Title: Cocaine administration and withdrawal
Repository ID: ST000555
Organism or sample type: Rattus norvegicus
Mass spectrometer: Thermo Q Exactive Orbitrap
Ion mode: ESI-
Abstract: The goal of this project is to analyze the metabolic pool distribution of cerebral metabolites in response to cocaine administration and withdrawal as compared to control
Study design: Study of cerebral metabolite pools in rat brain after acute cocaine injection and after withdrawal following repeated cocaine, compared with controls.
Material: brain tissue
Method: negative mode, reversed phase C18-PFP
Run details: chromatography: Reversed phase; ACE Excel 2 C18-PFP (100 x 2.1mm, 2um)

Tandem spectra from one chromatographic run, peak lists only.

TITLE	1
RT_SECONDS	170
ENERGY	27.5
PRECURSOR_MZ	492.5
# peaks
482.7; 17 | 480.9; 19 | 480.2; 24 | 477.9; 60 |
474.4; 14 | 472.5; 8 | 471.7; 100 | 450.4; 9 |
449.2; 16 | 448.2; 16 | 431.1; 10 | 430.4; 59 |
429.6; 11 | 424.5; 18 | 375.4; 11 | 374.4; 90 |
365.4; 29 | 356.5; 9 | 354.7; 32 | 281.2; 23 |
184.2; 10 | 167.0; 10

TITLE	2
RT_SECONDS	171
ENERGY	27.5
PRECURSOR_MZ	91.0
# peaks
91.0; 100 | 89.0; 3 | 70.9; 7 | 59.0; 5

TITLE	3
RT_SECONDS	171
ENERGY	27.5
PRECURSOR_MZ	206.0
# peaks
162.0; 100 | 161.2; 15

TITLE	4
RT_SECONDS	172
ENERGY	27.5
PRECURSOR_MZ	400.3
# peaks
384.1; 11 | 383.1; 100 | 382.2; 8 | 356.1; 4 |
355.2; 4 | 300.1; 30 | 207.0; 36 | 200.0; 5 |
193.0; 5 | 192.1; 86 | 189.9; 21

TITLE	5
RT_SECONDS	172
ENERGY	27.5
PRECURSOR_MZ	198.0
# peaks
181.0; 100

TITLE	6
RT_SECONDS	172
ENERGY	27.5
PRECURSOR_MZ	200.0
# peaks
182.9; 100 | 182.1; 22

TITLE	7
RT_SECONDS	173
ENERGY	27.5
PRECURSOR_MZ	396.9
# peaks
198.2; 100

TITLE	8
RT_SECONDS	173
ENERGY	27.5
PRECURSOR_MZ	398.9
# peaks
200.0; 16 | 199.0; 71 | 198.0; 100

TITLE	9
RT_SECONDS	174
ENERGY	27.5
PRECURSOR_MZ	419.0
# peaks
401.2; 4 | 199.0; 6 | 198.0; 100 | 181.0; 17

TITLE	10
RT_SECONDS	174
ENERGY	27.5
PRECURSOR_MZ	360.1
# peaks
341.9; 5 | 312.0; 51 | 300.0; 5 | 270.1; 100 |
198.1; 25

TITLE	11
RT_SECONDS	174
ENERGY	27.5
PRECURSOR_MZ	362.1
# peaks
344.1; 6 | 314.1; 58 | 312.9; 34 | 302.1; 7 |
272.0; 100 | 271.1; 55 | 270.0; 14 | 200.1; 24 |
199.0; 8 | 198.0; 5

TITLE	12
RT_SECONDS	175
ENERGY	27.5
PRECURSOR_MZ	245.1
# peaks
201.2; 100

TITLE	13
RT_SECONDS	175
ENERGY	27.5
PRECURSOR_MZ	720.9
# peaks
360.0; 100 | 312.1; 9 | 270.0; 21

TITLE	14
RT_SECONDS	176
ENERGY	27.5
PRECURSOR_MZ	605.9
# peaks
360.0; 100 | 312.0; 7 | 270.0; 17 | 198.1; 12

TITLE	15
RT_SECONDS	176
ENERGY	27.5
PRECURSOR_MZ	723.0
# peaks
362.0; 10 | 361.1; 58 | 360.1; 100 | 312.0; 9 |
271.1; 10 | 270.0; 25

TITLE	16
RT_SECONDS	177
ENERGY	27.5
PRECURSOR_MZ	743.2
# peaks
654.2; 10 | 653.1; 100 | 582.2; 7 | 581.0; 58 |
563.0; 13 | 491.0; 8 | 360.2; 7 | 292.1; 4 |
270.1; 6

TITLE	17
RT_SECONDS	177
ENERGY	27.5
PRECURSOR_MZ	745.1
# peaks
655.1; 100 | 654.3; 45 | 653.5; 17 | 583.1; 49 |
582.1; 21 | 581.1; 6 | 565.2; 15 | 564.1; 6 |
546.1; 4 | 493.1; 8 | 486.0; 7 | 456.1; 4 |
384.0; 7 | 270.0; 6

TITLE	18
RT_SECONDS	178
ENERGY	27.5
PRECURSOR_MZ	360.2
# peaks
341.9; 7 | 324.1; 7 | 312.0; 36 | 300.1; 5 |
269.9; 100 | 197.9; 21

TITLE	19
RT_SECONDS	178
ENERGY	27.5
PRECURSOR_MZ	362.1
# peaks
344.1; 11 | 343.0; 8 | 326.0; 10 | 325.1; 4 |
314.1; 41 | 313.1; 26 | 302.0; 7 | 272.0; 100 |
271.1; 65 | 270.0; 17 | 200.1; 26 | 199.0; 7 |
198.0; 6

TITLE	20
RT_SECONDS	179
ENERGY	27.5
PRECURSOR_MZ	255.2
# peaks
255.1; 11 | 241.1; 18 | 240.1; 100 | 213.1; 6 |
212.1; 35 | 211.0; 4

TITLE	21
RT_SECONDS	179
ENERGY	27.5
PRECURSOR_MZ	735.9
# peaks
360.1; 100 | 312.1; 7 | 270.0; 23

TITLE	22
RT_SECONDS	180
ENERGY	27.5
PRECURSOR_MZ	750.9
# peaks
375.1; 100 | 255.2; 39

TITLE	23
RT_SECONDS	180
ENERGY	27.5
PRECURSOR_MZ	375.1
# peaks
255.1; 100

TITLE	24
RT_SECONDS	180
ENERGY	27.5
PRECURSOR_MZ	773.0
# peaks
753.3; 5 | 653.1; 100 | 535.3; 4 | 533.2; 16 |
457.2; 6 | 397.1; 23

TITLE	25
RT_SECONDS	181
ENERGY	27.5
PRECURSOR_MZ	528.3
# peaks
438.2; 5 | 390.1; 5 | 367.2; 20 | 366.2; 100 |
335.2; 8 | 334.1; 40

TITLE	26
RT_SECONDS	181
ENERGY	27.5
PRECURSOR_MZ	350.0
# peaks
306.1; 100

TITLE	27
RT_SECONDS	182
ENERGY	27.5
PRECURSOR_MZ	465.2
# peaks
273.0; 7 | 272.0; 100 | 271.0; 10 | 192.0; 9 |
190.0; 13

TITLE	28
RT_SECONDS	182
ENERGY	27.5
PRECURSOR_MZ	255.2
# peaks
255.2; 36 | 241.0; 8 | 240.1; 87 | 238.1; 15 |
237.0; 25 | 236.3; 7 | 233.1; 6 | 227.7; 8 |
226.4; 12 | 225.1; 9 | 222.9; 5 | 213.1; 24 |
212.1; 100 | 211.3; 35 | 210.1; 6 | 195.2; 5 |
192.2; 4 | 181.2; 8 | 110.7; 6

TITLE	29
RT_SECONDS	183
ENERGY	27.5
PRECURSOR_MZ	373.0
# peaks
355.1; 6 | 285.1; 23 | 283.1; 23 | 257.1; 6 |
255.1; 73 | 243.1; 18 | 241.0; 100

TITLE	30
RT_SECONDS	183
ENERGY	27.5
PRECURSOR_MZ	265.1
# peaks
223.1; 4 | 206.0; 11 | 195.0; 9 | 194.0; 100
